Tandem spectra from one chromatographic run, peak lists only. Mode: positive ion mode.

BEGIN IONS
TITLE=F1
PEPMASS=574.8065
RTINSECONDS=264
86.110 77
101.013 47
231.169 52
298.687 50
312.160 47
340.259 53
351.696 135
379.234 69
449.233 49
452.498 57
524.967 46
525.264 123
525.775 111
574.807 999
END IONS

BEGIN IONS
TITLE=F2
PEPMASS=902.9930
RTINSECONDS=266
213.162 72
342.190 70
441.270 69
477.273 84
560.332 71
588.347 265
633.382 126
718.170 65
735.241 66
738.716 79
772.415 74
900.472 76
901.492 73
902.991 999
END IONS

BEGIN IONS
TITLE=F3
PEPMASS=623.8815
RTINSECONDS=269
187.141 113
215.139 40
622.028 999
END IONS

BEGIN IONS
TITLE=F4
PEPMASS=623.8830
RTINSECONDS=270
187.142 129
622.028 999
END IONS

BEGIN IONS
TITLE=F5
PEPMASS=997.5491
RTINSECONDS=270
121.025 60
216.053 53
229.146 58
274.092 123
731.056 53
766.004 63
842.807 52
850.702 59
894.186 70
944.340 53
951.418 54
977.880 52
995.272 57
997.551 999
END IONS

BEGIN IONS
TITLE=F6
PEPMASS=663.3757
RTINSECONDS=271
147.112 94
173.126 999
174.129 135
201.119 398
260.193 82
288.152 81
375.162 116
428.280 298
429.291 92
442.268 91
531.290 72
587.324 77
591.348 413
659.032 120
END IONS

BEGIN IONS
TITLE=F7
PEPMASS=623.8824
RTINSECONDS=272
185.090 44
187.142 158
188.142 33
215.136 104
247.113 32
286.139 32
622.029 999
END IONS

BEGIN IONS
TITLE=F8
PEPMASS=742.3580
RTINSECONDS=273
218.093 811
246.085 751
247.092 869
333.132 716
448.215 641
462.188 763
480.195 677
503.281 618
564.318 803
579.255 999
607.321 818
637.985 787
733.864 696
734.354 570
END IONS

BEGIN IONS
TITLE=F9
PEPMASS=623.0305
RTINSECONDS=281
86.089 230
110.067 207
290.007 134
329.079 134
330.935 120
383.201 126
393.964 164
413.971 128
477.987 286
488.748 133
538.285 130
540.004 975
558.019 227
623.036 999
END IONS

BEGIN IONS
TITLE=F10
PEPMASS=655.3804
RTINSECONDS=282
212.100 228
246.086 599
325.185 290
341.214 199
359.173 853
440.290 196
442.265 884
458.249 285
472.257 999
509.279 192
543.331 198
571.324 565
572.327 244
622.358 172
END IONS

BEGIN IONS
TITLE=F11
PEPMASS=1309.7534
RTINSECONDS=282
280.172 77
292.097 92
354.247 64
739.453 379
740.443 141
742.449 67
753.056 72
868.491 111
871.493 71
1024.042 72
1083.504 100
1149.044 72
1227.801 66
1309.753 999
END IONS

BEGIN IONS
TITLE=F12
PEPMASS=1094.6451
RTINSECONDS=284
138.052 137
168.060 117
186.072 124
238.073 138
251.092 105
274.098 132
496.310 225
781.446 137
819.691 109
838.525 114
866.492 183
867.510 216
970.429 111
1094.658 999
END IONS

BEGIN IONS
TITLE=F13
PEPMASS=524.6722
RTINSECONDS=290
106.061 280
114.031 104
115.038 98
160.038 999
191.091 110
203.077 109
259.069 110
333.090 280
334.113 120
350.119 194
357.191 151
392.168 122
452.029 154
469.172 107
END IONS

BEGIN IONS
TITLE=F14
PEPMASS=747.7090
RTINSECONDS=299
104.048 281
218.094 137
229.063 124
246.087 744
333.120 273
435.169 170
462.178 148
481.190 113
703.378 179
704.375 187
741.697 293
742.036 195
742.378 155
747.709 999
END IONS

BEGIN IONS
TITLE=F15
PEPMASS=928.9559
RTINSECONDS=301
175.112 118
373.206 125
509.263 102
722.365 117
742.857 134
810.401 148
811.724 117
856.663 108
889.427 126
909.518 103
920.922 187
925.048 144
926.506 105
928.948 999
END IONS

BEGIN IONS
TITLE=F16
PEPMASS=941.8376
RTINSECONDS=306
120.075 392
175.107 388
277.204 353
389.222 364
521.490 454
563.339 639
658.327 454
835.543 450
871.807 458
883.596 607
903.132 466
938.902 380
938.944 403
941.830 999
END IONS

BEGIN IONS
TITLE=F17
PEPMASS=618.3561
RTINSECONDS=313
88.042 224
132.098 452
185.161 564
229.154 283
231.165 999
258.112 275
262.123 254
276.131 218
502.903 266
503.266 228
519.208 210
553.806 248
559.893 256
607.363 252
END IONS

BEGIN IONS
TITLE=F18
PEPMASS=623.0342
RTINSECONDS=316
120.074 277
133.081 441
139.048 205
227.983 177
233.139 175
333.942 241
455.986 318
458.075 182
459.895 183
477.982 476
478.979 200
540.005 999
558.010 236
623.041 956
END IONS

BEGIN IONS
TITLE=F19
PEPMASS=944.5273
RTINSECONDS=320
235.201 162
309.120 174
423.357 476
424.374 344
441.372 999
442.377 469
599.393 377
600.402 303
605.444 184
617.415 214
635.390 177
636.421 169
797.469 172
944.527 213
END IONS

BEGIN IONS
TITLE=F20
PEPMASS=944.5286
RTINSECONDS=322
129.050 83
135.112 82
141.014 97
177.032 95
177.164 101
201.166 82
222.190 74
405.355 110
423.360 672
424.363 228
441.374 999
442.375 284
599.388 105
600.395 88
END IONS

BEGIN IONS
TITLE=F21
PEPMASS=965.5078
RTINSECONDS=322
177.104 98
319.146 104
363.172 92
410.780 93
542.117 86
610.093 110
650.557 94
848.400 81
863.271 98
868.333 83
883.446 92
890.452 83
903.383 84
965.503 999
END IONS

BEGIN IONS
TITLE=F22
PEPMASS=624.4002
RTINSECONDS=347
89.056 52
103.077 46
133.086 77
169.112 45
195.992 45
282.276 78
455.987 55
475.994 59
477.990 47
480.550 48
514.314 45
540.010 225
558.019 50
622.029 999
END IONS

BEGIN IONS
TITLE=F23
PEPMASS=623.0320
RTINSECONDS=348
87.040 176
173.116 236
177.107 268
190.119 196
249.119 169
283.274 210
351.964 306
424.895 167
456.026 193
475.996 177
477.997 514
540.003 999
541.002 183
623.033 691
END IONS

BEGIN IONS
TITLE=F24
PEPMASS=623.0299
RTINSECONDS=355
133.089 241
193.076 152
250.930 168
416.962 205
437.197 209
437.275 175
447.972 159
455.994 386
477.989 392
495.986 159
503.735 158
540.009 999
558.004 411
623.028 715
END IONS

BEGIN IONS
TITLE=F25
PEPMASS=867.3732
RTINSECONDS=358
193.080 33
277.185 33
300.184 33
348.685 42
437.199 68
451.199 34
453.167 999
454.167 197
455.173 148
456.162 34
583.369 34
604.530 33
605.549 139
707.384 36
END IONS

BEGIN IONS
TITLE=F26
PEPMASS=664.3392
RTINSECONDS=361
102.063 106
113.053 97
129.103 113
133.086 186
161.131 106
162.101 99
177.115 273
187.144 208
343.200 146
437.188 999
438.198 190
521.284 129
533.181 120
558.322 128
END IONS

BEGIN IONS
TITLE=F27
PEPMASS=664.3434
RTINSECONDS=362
89.056 126
133.084 201
137.076 83
149.114 98
173.089 82
177.109 167
187.143 189
221.139 127
237.144 89
437.192 999
505.223 94
513.315 105
643.345 120
655.144 91
END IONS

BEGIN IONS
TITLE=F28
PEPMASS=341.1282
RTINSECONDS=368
121.096 66
136.916 386
154.926 291
156.955 96
158.979 88
172.940 289
174.971 190
190.949 999
207.153 75
208.961 682
210.959 62
225.170 63
256.851 73
264.917 88
END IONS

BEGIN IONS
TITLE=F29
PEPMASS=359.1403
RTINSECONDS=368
136.917 119
137.076 59
138.930 68
154.928 253
162.102 47
172.939 343
174.937 81
190.950 999
191.147 67
208.963 283
210.969 95
305.110 90
341.129 88
343.168 58
END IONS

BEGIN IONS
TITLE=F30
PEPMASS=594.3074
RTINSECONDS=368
99.077 40
142.936 225
143.938 44
171.109 45
174.970 136
176.969 70
227.105 40
249.170 52
265.116 42
289.138 46
311.125 999
312.125 133
355.138 50
429.982 45
END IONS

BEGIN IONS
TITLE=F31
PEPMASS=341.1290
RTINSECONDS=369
120.943 87
136.918 872
149.129 87
154.927 358
172.939 198
174.969 178
190.951 999
208.961 316
210.944 87
227.187 139
245.205 96
277.172 101
289.131 132
323.117 186
END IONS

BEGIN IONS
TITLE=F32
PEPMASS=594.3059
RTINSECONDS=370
86.101 35
97.060 35
117.086 31
142.933 149
174.969 37
177.108 74
279.028 36
292.894 45
311.124 999
311.248 36
312.125 139
313.120 81
425.050 32
525.593 37
END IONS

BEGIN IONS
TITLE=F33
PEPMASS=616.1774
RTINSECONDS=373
138.052 79
167.103 60
173.121 59
187.016 63
205.150 62
229.066 55
262.132 56
277.913 66
297.193 55
555.161 68
557.166 330
558.158 72
595.365 60
616.177 999
END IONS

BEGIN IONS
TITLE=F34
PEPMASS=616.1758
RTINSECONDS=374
103.070 79
111.111 64
133.084 145
168.181 65
181.091 62
264.263 121
343.202 70
353.190 58
441.722 73
491.323 65
555.154 58
557.170 359
558.161 108
616.177 999
END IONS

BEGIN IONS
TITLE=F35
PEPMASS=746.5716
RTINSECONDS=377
133.081 123
158.086 106
184.072 227
191.123 125
221.134 105
315.154 105
554.800 114
572.194 120
586.926 142
603.535 128
605.545 999
606.541 341
607.549 249
721.844 94
END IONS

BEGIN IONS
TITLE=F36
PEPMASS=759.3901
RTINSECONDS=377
133.082 84
136.076 93
159.088 76
175.127 83
184.068 999
187.141 94
215.138 239
233.171 109
242.146 126
319.209 94
339.293 70
343.196 109
420.312 76
577.526 82
END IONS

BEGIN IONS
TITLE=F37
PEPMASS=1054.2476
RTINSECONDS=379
261.119 60
358.171 999
359.177 161
471.259 134
569.469 61
605.587 65
708.862 53
954.535 52
997.448 53
999.576 60
1027.395 66
1046.511 67
1050.188 52
1054.234 211
END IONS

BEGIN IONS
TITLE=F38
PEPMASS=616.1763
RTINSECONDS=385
144.061 19
170.115 19
264.264 54
278.951 21
314.099 20
470.432 23
522.219 20
542.153 30
543.146 31
555.169 26
557.161 453
558.164 120
614.184 69
616.174 999
END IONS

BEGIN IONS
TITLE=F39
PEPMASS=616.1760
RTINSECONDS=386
138.049 33
168.106 15
203.179 14
264.267 31
498.150 30
499.148 16
543.140 23
544.148 29
555.178 20
557.161 350
558.162 127
559.168 27
614.180 67
616.175 999
END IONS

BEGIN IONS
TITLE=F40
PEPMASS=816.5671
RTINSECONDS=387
138.048 103
184.071 999
207.994 202
264.266 97
366.139 82
394.212 77
627.526 129
629.550 251
630.554 186
631.560 114
631.603 96
632.567 132
633.578 117
813.658 99
END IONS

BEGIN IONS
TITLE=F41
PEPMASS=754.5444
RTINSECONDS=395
147.108 73
184.070 381
260.196 165
265.747 56
268.228 130
361.266 70
362.274 56
382.268 209
383.274 128
467.355 164
495.357 145
614.555 78
697.505 70
754.544 999
END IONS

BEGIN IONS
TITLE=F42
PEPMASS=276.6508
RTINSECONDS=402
104.101 666
124.995 437
136.926 188
149.010 207
156.968 190
162.944 175
180.953 158
184.069 999
185.079 186
190.959 278
192.949 213
198.970 119
210.979 107
216.976 700
END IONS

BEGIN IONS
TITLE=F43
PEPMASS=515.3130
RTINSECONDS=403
86.089 49
104.101 183
184.067 58
213.954 60
313.273 53
318.657 67
395.209 50
459.246 999
459.542 47
476.770 57
478.338 49
485.766 97
489.487 73
495.231 51
END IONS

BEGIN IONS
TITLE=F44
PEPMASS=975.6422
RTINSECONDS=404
126.086 51
184.072 116
264.264 62
274.085 50
339.288 65
478.322 62
478.582 55
496.338 999
497.339 341
498.358 63
518.322 164
645.416 48
703.984 51
881.413 54
END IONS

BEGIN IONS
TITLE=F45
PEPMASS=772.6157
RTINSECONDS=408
133.083 105
175.087 61
184.070 999
185.070 175
186.102 62
267.111 76
267.257 60
290.163 65
302.326 69
331.180 75
339.289 115
631.557 105
677.274 76
772.623 86
END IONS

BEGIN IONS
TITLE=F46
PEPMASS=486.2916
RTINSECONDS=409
95.080 60
98.979 206
104.102 233
107.081 30
124.996 87
155.007 155
173.019 86
184.072 237
185.073 75
275.250 31
313.272 999
314.276 333
315.274 36
483.362 87
END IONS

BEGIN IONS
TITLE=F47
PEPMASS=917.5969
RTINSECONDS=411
104.102 107
266.281 89
339.288 257
340.286 163
438.297 773
439.294 79
462.299 220
463.304 63
480.306 999
481.313 242
482.259 112
482.362 845
483.360 204
484.364 52
END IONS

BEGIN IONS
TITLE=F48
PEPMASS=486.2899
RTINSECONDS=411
95.082 31
98.979 139
104.102 85
105.104 49
124.997 44
155.006 157
173.018 69
184.072 119
185.071 63
252.958 31
313.272 999
314.277 245
315.280 34
483.346 34
END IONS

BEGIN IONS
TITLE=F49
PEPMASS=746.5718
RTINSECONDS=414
109.098 65
177.115 63
184.070 999
185.074 73
310.311 76
361.267 64
459.239 62
528.636 63
603.527 84
605.548 743
606.550 354
607.556 119
611.539 68
733.507 64
END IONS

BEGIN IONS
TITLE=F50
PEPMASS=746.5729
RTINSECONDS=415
89.056 68
111.074 74
133.098 84
184.070 949
185.077 87
222.112 66
308.285 107
310.307 109
311.261 67
489.027 68
603.534 70
605.554 999
606.549 470
607.562 125
END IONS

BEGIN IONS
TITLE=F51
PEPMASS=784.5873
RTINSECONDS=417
133.084 107
177.107 76
184.071 999
185.077 97
289.283 44
313.271 46
339.295 67
445.273 44
488.309 209
603.537 95
604.534 46
605.563 50
643.587 74
784.582 123
END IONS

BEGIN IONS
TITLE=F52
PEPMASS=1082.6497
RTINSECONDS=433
341.303 999
342.305 251
482.322 597
482.536 30
483.328 164
484.324 31
731.904 31
806.555 34
END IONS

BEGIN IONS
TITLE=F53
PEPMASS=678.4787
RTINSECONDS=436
133.081 132
175.093 40
177.109 134
184.070 999
184.146 41
235.153 40
243.147 50
247.200 95
291.228 140
456.190 40
495.243 54
535.346 54
661.452 51
663.447 41
END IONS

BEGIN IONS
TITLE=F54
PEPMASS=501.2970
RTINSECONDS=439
164.007 45
341.302 128
443.253 108
461.262 999
462.262 76
477.226 41
495.242 46
END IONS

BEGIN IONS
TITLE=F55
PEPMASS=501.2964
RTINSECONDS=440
164.003 33
194.997 59
341.306 208
342.307 31
381.299 37
443.251 144
461.263 999
462.269 77
477.231 41
478.233 39
495.247 46
END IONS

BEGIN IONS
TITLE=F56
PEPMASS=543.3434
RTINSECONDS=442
104.102 385
146.976 60
240.096 31
341.304 54
487.279 999
488.279 74
506.355 80
514.309 31
543.342 125
END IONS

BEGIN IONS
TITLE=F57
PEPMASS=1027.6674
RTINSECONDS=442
104.100 47
113.057 38
487.277 136
524.370 118
525.376 113
541.527 53
546.352 999
547.356 327
548.299 46
548.352 159
549.356 41
704.342 37
733.397 37
921.860 44
END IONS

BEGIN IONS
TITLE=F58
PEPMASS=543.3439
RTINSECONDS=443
104.103 310
121.062 31
146.979 31
341.310 44
487.280 999
488.282 100
506.364 55
543.342 184
END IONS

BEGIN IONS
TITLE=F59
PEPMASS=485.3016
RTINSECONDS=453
119.083 30
176.993 46
195.003 34
341.305 117
342.306 50
365.293 31
427.258 58
445.267 999
461.226 40
END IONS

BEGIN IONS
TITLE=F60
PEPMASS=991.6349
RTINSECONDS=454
155.005 65
161.114 58
184.066 53
235.159 58
294.312 79
312.324 104
448.318 110
466.327 999
467.328 304
508.371 61
524.372 91
525.383 121
526.319 66
532.367 60
END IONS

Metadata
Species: Homo sapiens
Acquired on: maXis
Preparation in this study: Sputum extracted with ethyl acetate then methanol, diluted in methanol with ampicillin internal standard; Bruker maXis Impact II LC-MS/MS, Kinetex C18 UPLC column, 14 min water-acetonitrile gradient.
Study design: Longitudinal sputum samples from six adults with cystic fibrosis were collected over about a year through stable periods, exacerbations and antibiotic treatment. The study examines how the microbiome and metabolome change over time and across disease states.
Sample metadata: extract: ethyl acetate and methanol; material: sputum; clinical group: cystic fibrosis; method: Bruker maXis Impact II, C18 reversed-phase LC-MS/MS
Data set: Longitudinal CF Sputum Samples
Repository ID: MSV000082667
